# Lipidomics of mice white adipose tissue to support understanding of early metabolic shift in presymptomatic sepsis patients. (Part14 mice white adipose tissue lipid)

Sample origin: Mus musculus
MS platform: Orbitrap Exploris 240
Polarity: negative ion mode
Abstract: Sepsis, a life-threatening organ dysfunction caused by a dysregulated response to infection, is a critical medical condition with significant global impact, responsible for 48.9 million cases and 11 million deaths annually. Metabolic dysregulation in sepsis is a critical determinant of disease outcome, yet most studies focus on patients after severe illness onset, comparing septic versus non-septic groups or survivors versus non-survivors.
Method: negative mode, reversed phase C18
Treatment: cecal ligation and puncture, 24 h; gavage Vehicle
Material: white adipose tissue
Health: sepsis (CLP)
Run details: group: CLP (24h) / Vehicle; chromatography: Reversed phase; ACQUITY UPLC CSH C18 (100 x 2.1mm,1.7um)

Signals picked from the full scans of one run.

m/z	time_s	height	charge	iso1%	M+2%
909.549	411	6.2e6	1	54	17
850.560	413	6.4e6	1	53	19
893.155	413	1.8e6	1	81	74
782.637	424	1.3e6	1	47	14
876.575	425	1.9e6	1	54	17
834.528	428	8.1e6	1	56	18
887.193	433	3.0e6	1	74	54
896.089	433	2.6e6	1	73	-
906.118	433	2.6e6	1	72	90
898.087	434	3.1e6	1	60	46
776.544	434	2.3e6	1	44	12
554.479	439	1.3e6	1	38	8
885.549	440	1.8e7	1	52	16
762.507	443	3.9e6	1	48	15
826.560	444	2.9e7	1	51	15
894.547	444	2.0e6	1	50	15
746.512	449	1.8e6	-	-	-
747.517	453	1.2e6	-	-	-
897.186	453	1.6e6	1	83	44
922.076	453	1.3e6	1	75	97
932.105	454	3.9e6	1	76	72
903.153	454	1.2e6	1	74	67
947.181	455	3.4e6	1	78	66
749.580	455	1.1e6	1	42	14
833.188	455	3.3e6	1	77	66
869.165	455	3.0e6	1	81	101
202.079	455	1.9e6	1	10	-
896.185	455	1.8e6	-	-	-
743.139	456	4.0e7	1	70	57
861.549	456	3.0e6	1	45	16
817.156	456	2.2e6	-	-	-
789.144	456	2.1e6	1	73	58
852.575	457	9.3e6	1	55	16
788.523	457	4.6e6	1	58	16
818.157	457	1.9e6	1	79	41
570.466	457	1.8e6	1	43	34
597.485	457	1.4e6	1	39	10
727.107	457	1.4e6	1	66	56
580.494	457	7.0e6	1	40	9
648.482	457	3.6e6	1	40	9
810.528	459	6.5e6	1	48	14
803.196	459	2.4e6	1	74	56
713.146	461	1.1e6	1	72	49
667.141	462	1.8e7	1	66	52
595.101	462	4.4e6	1	53	38
834.566	462	1.3e6	1	55	-
870.547	463	1.7e6	1	53	17
802.560	463	2.6e7	1	49	13
902.113	464	2.9e6	1	73	63
892.084	465	1.2e6	1	70	97
600.244	474	2.0e6	-	-	-
610.273	475	1.5e6	1	38	34
602.241	475	1.3e6	1	36	-
743.139	476	2.2e6	1	65	55
786.528	476	3.2e6	1	49	-
580.494	476	1.1e6	1	40	10
828.575	477	9.3e6	1	54	15
738.507	478	5.6e6	1	45	12
1042.120	484	6.3e6	-	-	-
1032.091	485	5.7e6	1	74	-
1030.093	485	4.1e6	1	91	-
1035.089	485	1.9e6	1	61	26
951.234	486	3.7e7	1	90	81
1022.197	486	7.5e6	1	92	54
941.205	486	4.1e6	1	91	101
202.079	486	2.0e6	1	14	-
240.059	486	1.3e6	1	15	7
313.078	487	1.3e7	1	23	15
239.060	487	8.6e6	-	-	-
223.028	487	5.2e6	-	-	-
387.097	487	2.0e6	1	27	19
968.223	487	2.0e6	1	91	83
297.047	487	1.3e6	-	-	-
1034.089	487	3.3e6	-	-	-
977.230	487	1.1e6	1	86	69
1043.120	488	4.4e6	1	71	35
1050.151	488	3.5e6	1	86	-
1053.152	488	1.6e6	-	-	-
1021.197	489	8.5e6	-	-	-
1040.122	489	5.8e6	1	95	-
1052.150	490	2.7e6	-	-	-
764.523	493	8.6e6	1	50	14
922.077	493	2.2e6	1	82	100
743.139	494	4.0e7	1	70	57
947.181	494	4.7e6	1	83	72
932.106	494	4.4e6	1	82	63
789.144	494	2.9e6	1	66	59
903.152	494	1.8e6	1	69	60
797.604	495	6.0e6	1	46	13
869.165	495	3.5e6	1	81	99
896.184	495	1.9e6	1	72	64
815.178	495	1.2e6	1	75	70
833.189	495	4.8e6	1	81	69
714.508	498	4.1e6	1	47	11
852.575	498	2.9e6	1	54	24
567.088	498	1.4e6	1	46	35
810.565	500	4.3e6	1	52	14
667.141	501	1.8e6	1	58	47
746.512	503	1.3e7	1	48	13
748.309	512	1.2e6	1	44	100
740.523	514	4.1e6	1	47	12
836.581	515	1.2e6	1	55	16
772.528	517	3.0e6	1	48	14
795.529	531	1.3e6	1	44	16
828.575	533	1.2e6	1	48	16
838.596	536	1.1e6	1	55	14
774.325	541	2.5e6	1	42	97
703.496	542	1.5e6	1	41	11
784.353	542	1.4e6	1	47	74
1085.128	542	1.3e6	1	105	104
790.500	542	1.5e6	-	-	-
722.513	544	2.3e7	1	45	12
817.157	548	2.6e6	1	72	61
775.596	548	2.8e6	1	46	13
878.591	550	1.1e7	1	53	17
778.560	556	6.0e6	1	45	12
748.528	560	1.1e7	1	49	13
863.565	564	1.2e6	1	46	15
698.513	571	1.9e6	1	48	11
980.136	574	2.2e6	1	84	98
972.106	574	1.5e6	1	61	49
990.165	574	1.4e6	1	84	65
804.575	575	2.0e7	1	48	13
961.212	575	2.1e6	1	73	71
818.158	575	1.9e6	-	-	-
819.156	575	1.7e6	1	51	25
970.108	575	1.3e6	1	78	-
872.562	575	1.6e6	1	50	16
817.157	577	2.4e6	-	-	-
661.369	584	1.2e6	1	39	70
671.398	586	2.2e6	1	38	35
650.497	587	6.4e6	1	39	8
572.481	587	4.2e6	1	37	31
599.500	587	2.7e6	1	36	9
202.079	587	1.1e6	1	15	-
582.510	588	2.3e7	1	40	9
681.427	588	2.1e6	1	46	12
788.544	590	3.5e6	1	46	-
854.591	591	4.3e7	1	54	15
984.549	591	1.5e6	1	51	17
922.578	592	2.6e6	1	52	18
790.539	592	8.2e6	1	50	15
830.591	592	5.7e6	1	51	13
803.105	594	2.6e6	1	82	66
734.338	601	1.1e6	1	44	75
724.309	603	1.8e6	1	41	96
748.528	609	1.2e6	1	47	15
965.195	614	5.0e6	1	87	85
893.155	614	2.4e6	1	84	75
875.144	614	1.9e6	1	83	76
206.973	615	5.4e6	-	-	-
830.591	616	4.1e7	1	50	14
960.549	616	1.6e6	-	-	-
898.578	617	2.8e6	1	53	16
716.523	621	1.7e6	1	45	10
1025.161	622	3.8e6	1	96	92
751.458	622	1.4e6	-	-	-
679.496	624	1.8e6	1	44	11
760.354	626	1.2e6	1	47	73
750.325	626	1.9e6	1	42	94
1124.169	632	1.5e7	1	104	94
1116.139	632	1.0e7	1	74	51
1114.141	632	8.5e6	1	99	-
249.978	632	8.1e6	-	-	-
235.926	632	6.5e6	-	-	-
932.106	632	3.0e6	1	76	73
231.932	632	2.1e6	-	-	-
205.988	632	1.6e6	-	-	-
239.949	632	1.2e6	-	-	-
1104.112	633	2.8e6	-	-	-
1106.110	634	4.0e6	1	80	63
743.139	634	3.1e6	1	69	54
1095.216	635	5.1e6	1	95	97
223.028	635	6.2e6	-	-	-
1105.112	635	2.7e6	-	-	-
1099.214	635	1.6e6	-	-	-
896.496	635	1.6e6	1	50	-
297.047	635	1.2e6	1	23	-
1025.252	636	4.0e7	1	97	90
313.078	636	8.9e6	1	22	14
239.060	636	8.3e6	-	-	-
1017.222	636	3.8e6	1	69	49
1015.224	636	3.1e6	1	98	-
387.097	636	2.9e6	1	32	19
1042.242	636	2.5e6	1	95	82
1093.239	636	1.6e6	1	102	-
766.539	637	3.3e7	1	47	13
834.526	637	2.6e6	1	44	13
202.079	637	1.9e6	1	12	-
742.539	639	3.0e6	1	41	12
1026.253	657	1.5e6	-	-	-
1025.252	659	1.4e6	-	-	-
1027.251	659	1.4e6	1	58	34
705.512	661	6.7e6	1	44	11
704.515	661	1.6e6	-	-	-
742.539	664	9.4e6	1	46	12
880.606	664	1.4e6	1	54	16
788.367	664	1.2e6	-	-	-
856.606	664	1.2e6	1	51	16
776.340	669	2.5e6	1	43	102
786.369	669	1.7e6	1	53	-
750.544	670	1.2e6	1	49	13
776.550	670	1.1e6	-	-	-
774.544	672	8.2e6	1	51	-
700.528	712	3.2e6	1	45	11
750.544	724	2.9e7	1	48	13
818.531	725	2.1e6	1	51	14
880.501	725	1.3e6	1	51	17
1011.200	730	1.7e6	1	99	94
803.628	730	1.2e6	1	54	15
806.591	738	1.7e6	1	49	14
726.325	753	1.3e6	1	42	102
1035.230	758	1.1e6	1	91	74
1054.155	759	1.3e6	1	88	105
855.659	760	1.1e6	1	58	18
900.594	763	1.5e6	1	53	18
832.606	763	1.7e7	1	49	15
206.973	764	3.9e6	-	-	-
1014.199	771	1.2e6	-	-	-
1011.200	773	2.4e6	1	92	91
752.340	777	2.1e6	-	-	-
610.541	784	2.2e6	1	40	9
1079.188	786	1.5e6	1	91	95
965.195	787	9.8e6	1	96	86
875.145	787	3.7e6	1	84	75
1012.201	787	2.2e6	-	-	-
1071.167	787	3.3e6	-	-	-
754.338	787	2.1e6	1	40	-
762.369	788	1.3e6	1	44	60
681.512	789	8.0e6	1	40	10
680.515	789	1.9e6	-	-	-
772.398	789	1.2e6	1	43	40
311.169	789	1.1e6	-	-	-
627.476	790	2.4e6	1	41	31
593.122	790	1.4e6	1	55	43
325.184	790	1.1e6	1	24	-
1198.188	792	5.6e6	1	81	81
1167.258	792	2.7e6	1	111	-
1099.271	793	1.2e8	1	107	106
239.060	793	3.9e7	-	-	-
223.028	793	3.2e7	-	-	-
313.078	793	1.4e7	1	22	13
202.079	793	5.9e6	1	14	-
1091.241	793	4.3e6	1	70	51
241.056	793	3.9e6	-	-	-
1090.243	793	3.8e6	-	-	-
1089.242	793	3.4e6	-	-	-
1188.159	793	3.1e6	1	110	-
1180.125	793	3.0e6	1	80	85
1116.264	793	2.4e6	1	87	89
1179.123	793	1.9e6	-	-	-
387.097	793	5.4e6	1	34	19
225.025	793	3.2e6	-	-	-
1072.168	793	3.2e6	1	107	72
203.087	793	2.3e6	-	-	-
1115.210	793	2.2e6	1	101	90
965.194	794	2.0e7	1	91	82
875.144	794	7.6e6	1	82	64
240.059	794	5.3e6	1	11	-
224.027	794	4.1e6	1	10	-
297.047	794	3.1e6	-	-	-
803.105	794	1.2e6	-	-	-
804.105	794	1.1e6	1	68	52
744.554	795	2.9e7	1	45	12
812.541	795	3.5e6	1	48	-
1085.219	795	2.1e6	1	93	98
707.527	796	9.5e6	1	46	11
653.491	796	5.4e6	1	40	33
636.557	796	4.2e6	1	45	12
706.531	796	2.4e6	-	-	-
808.442	796	1.8e6	1	43	-
249.978	796	1.3e6	-	-	-
663.520	797	2.2e6	1	46	-
1011.200	797	5.5e6	1	96	94
893.155	797	1.8e6	1	69	67
1085.129	797	1.7e6	1	94	104
491.359	797	1.2e6	1	34	9
798.414	797	1.1e6	1	48	36
1175.178	798	1.5e6	-	-	-
778.356	798	1.3e6	1	54	103
1163.216	799	1.6e6	1	65	35
1162.218	799	1.3e6	-	-	-
1161.218	799	1.1e6	-	-	-
817.644	800	1.1e6	1	47	14
1025.161	805	1.6e7	1	95	95
1139.154	806	1.8e6	1	95	92
778.575	806	2.6e6	1	44	14
951.233	807	3.6e6	1	92	78
843.659	807	1.4e6	1	59	16
1011.200	808	6.8e6	1	85	82
1028.183	810	1.6e6	-	-	-
965.195	811	1.8e7	-	-	-
967.194	811	1.6e7	1	59	33
876.145	811	5.7e6	1	88	49
1079.188	811	4.6e6	1	95	92
1001.171	811	2.5e6	1	87	108
1102.088	811	1.9e6	1	62	44
1029.195	811	1.9e6	1	90	54
1100.089	811	1.4e6	1	102	-
951.234	814	1.9e7	1	85	80
1019.221	814	3.7e6	1	93	78
943.203	814	2.1e6	1	61	42
941.205	814	1.8e6	1	88	-
815.178	814	1.6e6	1	72	70
905.228	814	1.4e6	1	84	82
1120.143	815	1.9e6	1	77	60
728.559	815	8.5e6	1	46	13
1130.173	815	1.5e6	1	65	39
1109.249	815	1.3e6	1	86	80
1128.175	815	1.3e6	1	97	-
1118.144	815	1.2e6	1	93	-
796.546	815	1.2e6	1	59	14
965.195	816	1.9e7	1	90	-
968.193	816	9.3e6	1	56	25
875.145	816	7.2e6	1	79	70
803.105	816	1.2e6	1	74	65
1012.200	817	5.1e6	1	90	56
1011.200	817	4.7e6	-	-	-
1264.177	817	3.1e6	1	84	64
1262.178	817	2.6e6	1	94	-
1254.147	817	2.0e6	1	86	76
1252.149	817	1.2e6	1	106	-
1165.260	817	4.9e6	1	75	57
778.575	817	2.7e6	1	59	15
1190.280	817	2.6e6	1	101	101
1241.277	817	2.3e6	1	110	-
1173.290	818	6.9e7	1	109	-
239.060	818	2.3e7	-	-	-
223.028	818	2.2e7	-	-	-
857.674	818	2.1e7	1	54	18
313.078	818	1.1e7	1	24	13
1243.263	818	4.0e6	1	90	91
1163.263	818	3.6e6	1	100	-
202.079	818	3.4e6	1	12	-
224.027	818	3.3e6	1	7	8
925.662	818	3.1e6	1	53	14
240.058	818	2.8e6	1	9	-
297.047	818	2.5e6	1	23	-
225.025	818	2.2e6	-	-	-
241.056	818	2.1e6	-	-	-
387.097	818	1.7e6	-	-	-
203.087	818	1.3e6	-	-	-
1200.287	818	1.1e6	1	79	61
1176.182	819	1.7e6	1	117	82
831.659	820	1.7e7	1	51	15
834.622	820	1.2e7	1	51	13
1272.207	820	3.5e6	1	111	107
815.178	820	3.3e6	1	83	67
743.139	820	2.2e6	-	-	-
744.139	820	1.7e6	1	70	41
902.609	820	1.6e6	1	50	14
1115.211	821	6.5e6	1	104	104
1025.161	821	4.2e6	1	95	95
899.646	821	2.3e6	1	56	14
206.973	822	1.5e6	-	-	-
1159.237	822	1.3e6	1	106	-
657.512	822	1.1e6	1	44	-
1277.101	824	1.2e6	1	123	-
754.357	825	1.1e6	1	39	92
683.528	825	5.9e6	1	41	9
682.531	825	1.4e6	-	-	-
629.492	825	1.3e6	1	38	36
249.978	826	1.2e6	1	7	-
815.178	828	8.6e6	1	78	70
593.122	828	5.1e6	1	57	39
905.228	828	4.8e6	1	86	81
1217.134	828	2.5e6	1	114	-
639.128	828	1.8e6	1	49	42
743.139	828	1.8e6	1	74	57
709.543	829	5.5e6	1	44	10
655.507	829	2.4e6	1	50	38
708.546	829	1.2e6	-	-	-
780.372	829	1.1e6	1	45	90
638.573	832	2.9e6	1	46	10
1055.245	832	1.4e6	-	-	-
1057.244	832	1.4e6	1	66	37
965.195	833	3.6e6	1	89	86
1235.145	833	1.5e6	1	120	-
859.689	833	1.2e6	1	52	15
875.144	833	1.1e6	1	87	72
622.578	833	1.4e6	1	42	9
735.559	834	1.1e6	1	43	9
680.575	835	2.1e6	1	69	45
707.594	835	1.4e6	1	44	-
690.604	836	9.3e6	1	46	14
1336.197	836	1.8e6	1	130	-
1340.194	836	1.8e6	1	60	36
1347.227	836	1.6e6	1	107	70
1247.309	837	4.1e7	1	121	-
223.028	837	1.2e7	-	-	-
313.078	837	8.6e6	1	23	14
239.060	837	8.1e6	-	-	-
664.588	837	6.1e6	1	43	12
743.139	837	4.6e6	1	67	56
1239.279	837	4.5e6	1	84	65
965.194	837	4.2e6	1	77	79
1055.244	837	3.5e6	1	96	90
1237.280	837	3.1e6	1	114	-
202.079	837	2.5e6	1	15	-
1264.297	837	2.2e6	1	106	-
